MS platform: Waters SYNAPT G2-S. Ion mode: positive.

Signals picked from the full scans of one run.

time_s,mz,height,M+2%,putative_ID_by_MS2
120,223.058,8.5e3,-,
120,123.044,8.3e3,-,
120,277.117,7.7e3,-,
120,567.129,7.5e3,-,
120,133.076,7.0e3,-,
120,383.094,6.7e3,-,
120,163.039,6.4e3,-,
120,367.099,6.4e3,-,
120,160.076,6.1e3,-,
120,281.148,5.9e3,-,
120,255.084,5.8e3,-,
120,154.086,5.6e3,-,
120,151.087,5.5e3,-,
120,326.159,5.0e3,-,
120,167.070,4.8e3,-,
120,207.064,4.7e3,-,
120,150.055,4.6e3,-,
120,218.081,4.3e3,-,
120,212.090,4.0e3,-,
120,168.102,4.0e3,-,
120,236.128,3.6e3,-,
120,437.104,3.4e3,-,
120,304.117,3.4e3,-,
120,183.113,3.3e3,-,
120,198.113,3.2e3,-,
120,359.131,3.2e3,-,
120,225.123,3.0e3,-,
120,232.096,3.0e3,-,
120,273.060,2.9e3,-,
120,266.102,2.9e3,-,
120,269.149,2.9e3,-,
120,249.123,2.8e3,-,
120,252.123,2.8e3,-,
120,396.128,2.6e3,-,
120,280.117,2.4e3,-,
120,199.095,2.4e3,-,
123,211.058,1.9e5,-,
123,395.094,1.5e5,-,
123,162.055,8.0e4,-,
123,338.087,2.6e4,-,
123,333.115,1.6e4,-,
123,185.081,1.2e4,-,
123,227.125,1.1e4,-,
123,288.180,9.5e3,-,
123,219.063,8.7e3,-,
123,194.081,8.6e3,-,
123,221.127,8.5e3,-,
123,210.113,7.3e3,-,
123,125.060,6.7e3,-,
123,409.110,6.5e3,-,
123,163.050,5.8e3,-,
123,261.123,5.5e3,-,
123,411.125,5.5e3,-,
123,325.125,5.3e3,-,
123,252.085,5.3e3,-,
123,258.112,5.1e3,-,
123,122.060,4.4e3,-,
123,425.141,4.2e3,-,
123,202.086,3.2e3,-,
123,183.100,3.2e3,-,
123,240.085,3.1e3,-,
123,234.112,3.1e3,-,
123,440.155,3.0e3,-,
123,274.108,2.9e3,-,
123,246.112,2.9e3,-,
123,264.123,2.9e3,-,
123,286.109,2.7e3,-,
123,218.118,2.6e3,-,
123,410.107,2.6e3,-,
123,316.083,2.5e3,-,
123,306.135,2.5e3,-,
128,317.120,3.5e4,-,
128,391.099,2.3e4,-,
128,272.092,1.8e4,-,
128,365.083,1.7e4,-,
128,352.102,9.0e3,-,
128,407.093,9.0e3,-,
128,239.089,8.6e3,-,
128,167.082,8.5e3,-,
128,241.105,8.1e3,-,
128,193.049,7.8e3,-,
128,195.064,7.4e3,-,
128,176.071,7.3e3,-,
128,165.054,6.7e3,-,
128,209.115,5.9e3,-,
128,327.141,5.4e3,-,
128,119.049,5.1e3,-,
128,197.080,4.9e3,-,
128,357.115,4.8e3,-,
128,549.119,3.1e3,-,
128,181.085,3.1e3,-,
128,285.130,2.8e3,-,
128,278.139,2.7e3,-,
128,278.101,2.6e3,-,
128,261.074,2.5e3,-,
132,340.175,5.3e4,-,
132,393.078,4.8e4,-,
132,197.128,4.3e4,-,
132,179.070,3.6e4,-,C10H11O3+
132,137.060,2.0e4,-,
